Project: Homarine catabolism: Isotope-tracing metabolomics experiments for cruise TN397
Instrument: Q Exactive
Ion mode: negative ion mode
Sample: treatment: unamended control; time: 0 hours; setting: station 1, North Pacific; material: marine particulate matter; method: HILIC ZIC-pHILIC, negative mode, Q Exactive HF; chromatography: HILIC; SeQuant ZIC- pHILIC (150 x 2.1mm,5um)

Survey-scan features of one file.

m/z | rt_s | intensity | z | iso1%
143.0354 | 56 | 6.7e4 | - | -
117.0911 | 56 | 6.3e4 | - | -
199.0735 | 56 | 6.1e4 | - | -
134.0545 | 56 | 5.3e4 | - | -
108.0446 | 56 | 4.5e4 | - | -
134.0715 | 57 | 2.2e5 | - | -
146.0464 | 57 | 9.3e4 | - | -
115.0503 | 57 | 6.9e4 | - | -
85.0032 | 57 | 6.4e4 | - | -
91.0390 | 57 | 5.6e4 | - | -
164.0459 | 57 | 5.3e4 | - | -
222.9700 | 58 | 4.8e4 | - | -
97.0097 | 59 | 1.3e5 | - | -
96.9086 | 60 | 1.7e5 | - | -
97.0086 | 60 | 1.4e5 | - | -
336.3278 | 61 | 6.9e4 | - | -
93.0448 | 61 | 5.0e4 | - | -
83.0433 | 62 | 5.3e4 | - | -
96.9414 | 63 | 7.3e4 | - | -
101.0346 | 63 | 7.2e4 | - | -
114.0551 | 63 | 4.3e4 | - | -
82.9599 | 64 | 7.8e4 | - | -
188.0574 | 64 | 7.6e4 | - | -
174.0667 | 65 | 6.8e4 | - | -
61.0100 | 65 | 5.9e4 | - | -
96.0444 | 65 | 4.3e4 | - | -
115.0027 | 65 | 6.2e4 | - | -
93.0199 | 65 | 4.9e4 | - | -
80.0242 | 66 | 8.6e4 | - | -
140.0457 | 66 | 8.5e4 | - | -
94.0036 | 66 | 6.7e4 | - | -
117.0199 | 66 | 6.5e4 | - | -
206.0464 | 66 | 6.4e4 | - | -
100.0030 | 66 | 5.5e4 | - | -
203.0933 | 67 | 7.1e4 | - | -
311.1692 | 67 | 6.1e4 | - | -
61.0012 | 68 | 3.4e5 | - | -
98.9657 | 70 | 4.9e5 | - | -
96.9086 | 70 | 1.3e5 | - | -
248.7666 | 70 | 5.3e4 | - | -
211.9119 | 71 | 4.8e4 | - | -
131.0434 | 71 | 4.5e4 | - | -
61.0174 | 73 | 4.7e5 | - | -
429.0734 | 73 | 9.3e4 | - | -
196.0625 | 73 | 6.5e4 | - | -
204.0886 | 74 | 8.5e4 | - | -
147.0304 | 74 | 7.1e4 | - | -
143.0354 | 74 | 5.3e4 | - | -
76.9869 | 75 | 4.9e5 | - | -
108.0193 | 75 | 2.3e5 | - | -
140.0457 | 75 | 9.8e4 | - | -
155.0356 | 75 | 9.3e4 | - | -
164.0459 | 75 | 9.2e4 | - | -
80.0243 | 75 | 7.9e4 | - | -
379.0768 | 75 | 7.6e4 | - | -
146.0545 | 75 | 7.3e4 | - | -
165.0405 | 75 | 5.9e4 | - | -
106.0970 | 75 | 5.5e4 | - | -
215.0096 | 75 | 4.6e4 | - | -
351.0453 | 76 | 3.8e5 | - | -
365.0610 | 76 | 1.5e5 | - | -
228.0888 | 76 | 4.7e4 | - | -
301.0484 | 77 | 4.4e5 | - | -
315.0642 | 77 | 2.6e5 | - | -
349.2026 | 77 | 1.8e5 | - | -
331.0594 | 77 | 6.2e4 | - | -
445.2113 | 77 | 5.5e4 | - | -
125.0711 | 78 | 5.3e4 | - | -
287.0328 | 79 | 2.2e5 | - | -
168.9888 | 79 | 9.8e4 | - | -
122.9667 | 79 | 7.2e4 | - | -
112.0394 | 79 | 6.5e4 | - | -
387.1703 | 80 | 1.3e5 | - | -
221.1546 | 80 | 8.1e4 | - | -
239.1288 | 80 | 7.6e4 | - | -
309.1711 | 80 | 7.5e4 | - | -
331.1558 | 80 | 7.3e4 | - | -
241.1447 | 80 | 6.7e4 | - | -
269.2127 | 80 | 5.5e4 | - | -
237.0357 | 81 | 4.8e5 | - | -
293.1764 | 81 | 4.6e5 | 1 | 20
199.1701 | 81 | 4.5e5 | 1 | 21
227.2017 | 81 | 9.4e4 | - | -
251.0514 | 81 | 7.4e4 | - | -
323.1868 | 81 | 4.4e4 | - | -
329.1283 | 82 | 1.2e5 | - | -
313.1815 | 82 | 9.8e4 | - | -
363.1819 | 82 | 8.8e4 | - | -
215.1653 | 82 | 6.1e4 | - | -
274.0491 | 82 | 5.4e4 | - | -
122.0350 | 83 | 5.0e5 | - | -
171.0093 | 83 | 1.8e5 | - | -
335.1871 | 83 | 1.3e5 | - | -
203.0133 | 83 | 1.3e5 | - | -
401.0885 | 83 | 1.3e5 | - | -
160.0622 | 83 | 1.2e5 | - | -
139.0168 | 83 | 1.1e5 | - | -
123.0190 | 83 | 9.2e4 | - | -
94.0036 | 83 | 8.8e4 | - | -
114.9352 | 83 | 8.6e4 | - | -
71.0127 | 83 | 8.3e4 | - | -
203.0935 | 83 | 7.0e4 | - | -
351.1815 | 83 | 4.4e4 | - | -
179.0708 | 84 | 2.1e5 | - | -
185.1542 | 84 | 1.3e5 | - | -
119.0104 | 84 | 7.7e4 | - | -
61.0431 | 84 | 7.5e4 | - | -
137.0460 | 84 | 7.2e4 | - | -
201.0889 | 84 | 7.1e4 | - | -
176.0572 | 84 | 6.5e4 | - | -
118.9916 | 85 | 3.6e5 | - | -
333.1711 | 85 | 7.7e4 | - | -
61.0028 | 85 | 2.0e5 | - | -
225.0892 | 85 | 1.0e5 | - | -
333.2075 | 85 | 9.4e4 | - | -
112.0506 | 85 | 8.2e4 | - | -
315.1606 | 85 | 6.6e4 | - | -
187.1336 | 85 | 6.2e4 | - | -
365.1975 | 85 | 5.5e4 | - | -
134.0715 | 86 | 2.2e5 | - | -
117.0191 | 86 | 1.1e5 | - | -
225.1133 | 86 | 9.5e4 | - | -
139.0505 | 86 | 8.9e4 | - | -
174.0667 | 86 | 8.7e4 | - | -
117.0448 | 86 | 8.1e4 | - | -
345.1711 | 86 | 6.5e4 | - | -
173.1177 | 87 | 2.3e5 | - | -
347.1868 | 87 | 1.0e5 | - | -
61.1154 | 88 | 3.2e5 | - | -
173.0050 | 88 | 2.7e5 | - | -
82.9598 | 88 | 7.0e4 | - | -
177.0915 | 89 | 3.4e5 | - | -
129.0148 | 89 | 1.7e5 | - | -
313.1451 | 89 | 1.4e5 | - | -
199.0973 | 90 | 1.8e5 | - | -
199.0735 | 90 | 1.1e5 | - | -
221.0820 | 90 | 9.0e4 | - | -
61.0044 | 91 | 1.2e5 | - | -
235.1214 | 91 | 1.0e5 | - | -
148.1124 | 91 | 8.7e4 | - | -
271.0862 | 91 | 8.0e4 | - | -
331.1919 | 91 | 7.9e4 | - | -
116.9334 | 91 | 6.2e4 | - | -
141.0006 | 92 | 2.0e5 | - | -
225.0074 | 92 | 1.1e5 | - | -
159.1020 | 92 | 1.0e5 | - | -
173.0225 | 93 | 3.4e5 | - | -
419.2081 | 93 | 1.7e5 | - | -
329.1763 | 93 | 1.0e5 | - | -
180.9419 | 93 | 8.1e4 | - | -
283.6301 | 93 | 7.8e4 | - | -
95.9512 | 93 | 6.7e4 | - | -
179.0345 | 94 | 2.6e5 | - | -
163.0758 | 94 | 9.1e4 | - | -
283.6377 | 95 | 8.8e4 | - | -
435.1876 | 95 | 7.5e4 | - | -
291.1605 | 96 | 2.1e5 | - | -
125.0711 | 96 | 9.5e4 | - | -
185.1178 | 96 | 9.0e4 | - | -
212.1316 | 96 | 8.2e4 | - | -
215.0739 | 97 | 3.6e5 | - | -
214.9686 | 97 | 2.1e5 | - | -
165.0186 | 97 | 1.4e5 | - | -
61.0271 | 97 | 1.2e5 | - | -
210.0783 | 97 | 1.1e5 | - | -
117.0911 | 97 | 7.9e4 | - | -
163.1121 | 97 | 6.9e4 | - | -
61.0011 | 98 | 5.4e5 | - | -
185.0817 | 98 | 1.7e5 | - | -
222.9698 | 98 | 6.9e4 | - | -
159.0068 | 98 | 2.8e5 | - | -
242.1765 | 98 | 2.2e5 | - | -
61.0037 | 98 | 1.3e5 | - | -
151.0393 | 98 | 1.1e5 | - | -
61.0363 | 98 | 1.1e5 | - | -
329.1244 | 98 | 7.6e4 | - | -
155.0355 | 98 | 6.8e4 | - | -
336.8593 | 98 | 5.9e4 | - | -
129.0912 | 99 | 4.4e5 | - | -
157.0100 | 99 | 2.1e5 | - | -
421.1721 | 99 | 7.6e4 | - | -
76.9869 | 100 | 4.9e5 | - | -
171.1021 | 100 | 2.5e5 | - | -
114.9352 | 100 | 8.6e4 | - | -
123.0190 | 100 | 7.6e4 | - | -
147.0557 | 100 | 7.1e4 | - | -
173.1177 | 100 | 7.0e4 | - | -
121.0591 | 100 | 6.3e4 | - | -
122.0350 | 101 | 4.2e5 | - | -
146.0352 | 101 | 1.4e5 | - | -
96.0080 | 101 | 1.3e5 | - | -
185.0273 | 101 | 1.2e5 | - | -
289.1450 | 101 | 9.4e4 | - | -
68.0243 | 101 | 9.1e4 | - | -
147.0304 | 101 | 6.2e4 | - | -
90.0087 | 102 | 4.5e5 | - | -
172.0622 | 102 | 2.6e5 | - | -
104.0244 | 102 | 1.6e5 | - | -
108.0386 | 102 | 1.3e5 | - | -
117.0191 | 102 | 1.2e5 | - | -
